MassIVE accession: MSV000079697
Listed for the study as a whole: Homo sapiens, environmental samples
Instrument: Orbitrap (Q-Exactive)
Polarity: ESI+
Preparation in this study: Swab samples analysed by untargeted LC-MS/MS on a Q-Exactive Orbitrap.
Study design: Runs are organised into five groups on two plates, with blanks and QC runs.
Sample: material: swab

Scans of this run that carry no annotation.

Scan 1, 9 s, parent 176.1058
82.0532 = 0.461
86.0252 = 0.064
88.0232 = 0.231
93.0462 = 0.097
94.0537 = 0.102
95.0617 = 0.103
107.0503 = 0.068
108.0699 = 0.203
134.0714 = 0.589
135.0792 = 1.000
136.0876 = 0.074
149.0248 = 0.069
161.0834 = 0.063
176.1055 = 0.701

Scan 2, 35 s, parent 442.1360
172.0080 = 0.171
228.1207 = 0.496
230.0474 = 1.000
231.0513 = 0.153
242.0480 = 0.156
255.0156 = 0.483
260.0580 = 0.972
261.0612 = 0.179
277.0656 = 0.149
278.0685 = 0.410
312.0736 = 0.765
313.0771 = 0.159
367.0697 = 0.179
442.1361 = 0.336

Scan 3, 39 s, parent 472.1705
160.0281 = 0.279
214.0751 = 0.345
221.0366 = 0.212
228.1213 = 0.214
239.0437 = 0.708
244.0895 = 0.423
262.0959 = 0.683
267.1247 = 0.137
290.0906 = 1.000
296.1064 = 0.179
351.0963 = 0.677
352.1047 = 0.138
426.1644 = 0.582
427.1755 = 0.174

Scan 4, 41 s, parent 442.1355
172.0069 = 0.089
190.0185 = 0.083
228.1207 = 1.000
230.0475 = 0.676
239.0462 = 0.083
239.0887 = 0.337
255.0162 = 0.262
260.0582 = 0.779
277.0649 = 0.153
278.0721 = 0.248
312.0734 = 0.675
313.0815 = 0.074
367.0763 = 0.232
442.1391 = 0.287

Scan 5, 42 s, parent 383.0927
85.0295 = 0.056
98.9763 = 0.060
120.0821 = 0.049
162.0809 = 0.039
185.0445 = 0.244
188.8243 = 0.044
192.0493 = 0.077
221.0446 = 0.216
239.0435 = 0.360
252.0728 = 0.520
267.0434 = 0.064
281.0602 = 0.043
349.9948 = 0.042
383.0929 = 1.000

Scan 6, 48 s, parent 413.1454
84.0454 = 0.016
85.9603 = 0.016
132.9592 = 0.024
140.0698 = 0.024
181.0510 = 0.018
221.0362 = 0.035
228.1240 = 0.093
248.0372 = 0.016
250.0845 = 0.027
251.0922 = 0.097
255.0202 = 0.073
331.0930 = 0.019
395.1011 = 0.132
413.1413 = 1.000

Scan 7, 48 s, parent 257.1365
83.0505 = 0.044
84.0820 = 0.050
95.0504 = 0.080
95.0868 = 0.035
97.0660 = 0.067
99.0455 = 0.037
121.0664 = 0.037
123.0816 = 0.033
123.1183 = 0.079
125.0974 = 0.046
167.0724 = 0.078
234.9923 = 0.040
239.0936 = 0.036
257.1399 = 1.000

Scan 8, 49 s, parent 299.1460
87.0452 = 0.156
114.8762 = 0.156
181.0512 = 0.206
181.0894 = 0.167
182.0703 = 0.153
187.1095 = 0.276
191.0247 = 0.186
202.0628 = 0.641
210.0495 = 1.000
221.0369 = 0.984
241.1081 = 0.678
255.0206 = 0.144
255.0573 = 0.189
281.1414 = 0.698

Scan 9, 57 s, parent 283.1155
89.0611 = 0.522
129.0326 = 0.108
132.9583 = 0.396
133.0876 = 0.334
158.9762 = 0.150
182.0725 = 0.226
188.9846 = 0.350
191.0750 = 0.214
202.0598 = 0.640
237.0089 = 0.163
239.0479 = 0.150
239.1488 = 0.582
255.0160 = 1.000
256.0234 = 0.120

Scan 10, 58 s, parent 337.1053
84.0819 = 0.040
84.9614 = 0.052
96.0456 = 0.048
120.0815 = 0.055
125.0972 = 0.060
129.1026 = 0.033
192.0788 = 0.074
206.0924 = 0.785
217.0774 = 0.060
221.0347 = 0.036
239.0464 = 0.066
245.0717 = 0.066
337.1035 = 1.000

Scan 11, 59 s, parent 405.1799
151.0409 = 0.080
199.0641 = 0.257
217.0781 = 0.511
218.0806 = 0.053
227.0587 = 0.144
235.0881 = 0.069
245.0457 = 0.049
245.0696 = 1.000
246.0729 = 0.118
263.0806 = 0.105
303.0856 = 0.167
341.1661 = 0.043
359.1736 = 0.113

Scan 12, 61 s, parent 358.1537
85.0298 = 0.074
199.0671 = 0.335
215.0397 = 0.108
217.0745 = 0.615
227.0595 = 0.162
235.0870 = 0.057
245.0462 = 0.049
245.0694 = 1.000
246.0769 = 0.093
263.0846 = 0.130
